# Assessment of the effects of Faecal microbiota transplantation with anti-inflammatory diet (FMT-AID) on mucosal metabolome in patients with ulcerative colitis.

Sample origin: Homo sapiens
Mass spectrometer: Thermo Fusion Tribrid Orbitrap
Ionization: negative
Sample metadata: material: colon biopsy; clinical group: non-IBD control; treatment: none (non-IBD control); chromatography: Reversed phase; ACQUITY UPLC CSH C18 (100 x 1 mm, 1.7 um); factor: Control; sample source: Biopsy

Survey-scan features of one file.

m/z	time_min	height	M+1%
204.967	2.77	1.5e4	-
164.895	2.77	8.7e3	-
112.004	2.77	8.5e3	-
159.011	2.77	6.4e3	-
198.041	2.77	5.8e3	-
273.073	2.79	5.7e4	-
342.120	2.79	5.5e4	19
146.923	2.79	1.9e4	-
410.107	2.79	8.3e3	-
98.964	2.82	2.1e4	-
114.990	2.82	8.3e3	-
265.851	2.82	7.2e3	-
286.970	2.82	6.9e3	-
174.023	2.82	6.0e3	-
347.110	2.85	2.3e4	-
76.012	2.85	1.8e4	-
197.902	2.85	1.3e4	-
198.885	2.85	1.1e4	-
228.997	2.85	9.0e3	-
283.893	2.85	8.8e3	-
239.867	2.85	7.5e3	-
243.947	2.85	7.3e3	-
135.902	2.85	6.7e3	-
204.893	2.85	6.4e3	-
137.035	2.85	5.8e3	-
303.084	2.88	5.7e4	14
90.994	2.88	3.9e4	-
118.927	2.88	3.6e4	-
89.015	2.88	2.2e4	-
241.892	2.88	1.5e4	-
233.911	2.88	1.1e4	-
163.897	2.88	9.9e3	-
113.061	2.88	8.5e3	-
103.920	2.88	8.2e3	-
168.030	2.88	6.7e3	-
112.988	2.88	6.4e3	-
248.910	2.88	6.3e3	-
224.999	2.88	6.2e3	-
98.956	2.91	1.0e5	-
309.870	2.91	1.8e4	-
173.007	2.91	1.8e4	-
232.998	2.91	1.7e4	-
247.963	2.91	1.2e4	-
222.989	2.91	1.1e4	-
238.892	2.91	1.0e4	-
107.016	2.91	1.0e4	-
375.878	2.91	9.8e3	-
325.065	2.91	9.8e3	-
168.991	2.91	8.5e3	-
227.894	2.91	7.1e3	-
260.874	2.91	6.8e3	-
195.051	2.91	6.5e3	-
196.941	2.91	6.3e3	-
171.027	2.94	5.5e4	-
248.961	2.94	3.7e4	-
162.893	2.94	1.9e4	-
254.917	2.94	1.9e4	-
179.936	2.94	1.9e4	-
180.912	2.94	1.9e4	-
285.073	2.94	1.4e4	-
316.948	2.94	1.4e4	-
185.963	2.94	1.3e4	-
275.919	2.94	1.3e4	-
132.868	2.94	1.2e4	-
208.974	2.94	1.2e4	-
258.916	2.94	1.1e4	-
163.941	2.94	1.1e4	-
161.936	2.94	1.1e4	-
219.931	2.94	9.5e3	-
134.865	2.94	8.6e3	-
174.002	2.94	7.4e3	-
268.869	2.94	7.3e3	-
187.889	2.94	7.0e3	-
195.913	2.94	6.5e3	-
229.012	2.94	6.2e3	-
391.901	2.94	6.0e3	-
247.839	2.94	5.9e3	-
312.095	2.97	9.0e4	13
273.002	2.97	6.3e4	-
173.926	2.97	3.2e4	-
291.865	2.97	3.1e4	-
166.975	2.97	3.0e4	-
216.909	2.97	3.0e4	-
89.026	2.97	2.6e4	-
225.897	2.97	2.2e4	-
283.903	2.97	1.8e4	-
233.947	2.97	1.6e4	-
171.947	2.97	1.3e4	-
119.947	2.97	1.3e4	-
278.880	2.97	1.0e4	-
143.935	2.97	9.5e3	-
166.924	2.97	9.0e3	-
123.946	2.97	8.8e3	-
257.819	2.97	8.7e3	-
75.009	2.97	8.6e3	-
139.040	2.97	8.2e3	-
369.861	2.97	8.0e3	-
213.880	2.97	7.9e3	-
286.105	2.97	6.1e3	-
446.906	2.97	6.0e3	-
239.903	3.00	8.4e4	-
226.918	3.00	8.3e4	-
241.883	3.00	7.7e4	-
186.929	3.00	5.7e4	-
198.936	3.00	5.3e4	-
248.900	3.00	3.8e4	-
310.931	3.00	3.6e4	-
142.996	3.00	2.5e4	-
302.066	3.00	2.3e4	-
215.067	3.00	2.1e4	-
236.930	3.00	2.0e4	-
359.853	3.00	1.5e4	-
352.854	3.00	1.5e4	-
101.941	3.00	1.3e4	-
79.957	3.00	1.3e4	-
316.887	3.00	1.3e4	-
176.960	3.00	1.2e4	-
228.960	3.00	8.1e3	-
95.025	3.00	7.7e3	-
170.941	3.00	7.4e3	-
158.893	3.00	7.2e3	-
312.016	3.00	6.7e3	-
328.904	3.00	6.5e3	-
145.931	3.03	1.1e5	-
285.909	3.03	8.5e4	-
129.976	3.03	2.8e4	-
146.923	3.03	2.4e4	-
329.085	3.03	2.3e4	-
97.959	3.03	1.7e4	-
318.077	3.03	1.5e4	-
232.935	3.03	1.4e4	-
125.024	3.03	1.2e4	-
216.034	3.03	9.3e3	-
255.822	3.03	7.3e3	-
425.997	3.03	6.9e3	-
302.101	3.03	6.9e3	-
200.881	3.03	6.4e3	-
205.916	3.03	6.3e3	-
190.928	3.06	5.7e4	-
146.938	3.06	3.2e4	-
205.936	3.06	1.8e4	-
371.901	3.06	1.7e4	-
307.891	3.06	1.6e4	-
360.971	3.06	1.5e4	-
237.088	3.06	1.4e4	-
160.893	3.06	1.3e4	-
96.971	3.06	1.1e4	-
291.884	3.06	1.0e4	-
166.943	3.06	9.3e3	-
248.919	3.06	8.9e3	-
188.888	3.06	7.8e3	-
116.007	3.06	7.4e3	-
203.936	3.06	7.1e3	-
283.913	3.06	6.4e3	-
91.013	3.09	3.4e4	-
353.896	3.09	1.8e4	-
339.992	3.09	1.2e4	-
159.894	3.09	1.1e4	-
125.035	3.09	1.1e4	-
161.894	3.09	8.0e3	-
195.906	3.09	6.0e3	-
347.053	3.09	5.9e3	-
368.999	3.12	1.8e4	-
238.913	3.12	1.3e4	-
209.927	3.12	1.1e4	-
212.023	3.12	8.7e3	-
351.062	3.12	8.0e3	-
709.112	3.15	5.1e4	23
655.109	3.15	4.9e4	-
664.057	3.15	4.5e4	27
207.015	3.15	3.9e4	-
306.077	3.15	3.2e4	-
361.091	3.15	3.0e4	-
190.072	3.15	2.9e4	-
378.081	3.15	2.4e4	-
257.914	3.15	2.2e4	-
671.074	3.15	1.7e4	-
257.078	3.15	1.5e4	-
677.091	3.15	1.3e4	-
148.007	3.15	1.1e4	-
68.016	3.15	8.7e3	-
112.988	3.15	8.2e3	-
139.015	3.15	7.5e3	-
199.098	3.15	7.3e3	-
194.937	3.15	7.1e3	-
197.082	3.15	6.5e3	-
194.906	3.18	3.5e4	-
67.906	3.18	1.4e4	-
731.093	3.18	1.4e4	-
711.070	3.18	1.2e4	-
157.087	3.18	1.2e4	-
338.067	3.18	1.1e4	-
732.044	3.18	8.4e3	-
75.010	3.18	8.4e3	-
739.062	3.18	7.6e3	-
127.004	3.18	7.3e3	-
262.912	3.18	6.4e3	-
304.068	3.21	5.3e4	12
67.905	3.21	4.8e4	-
649.092	3.21	4.6e4	22
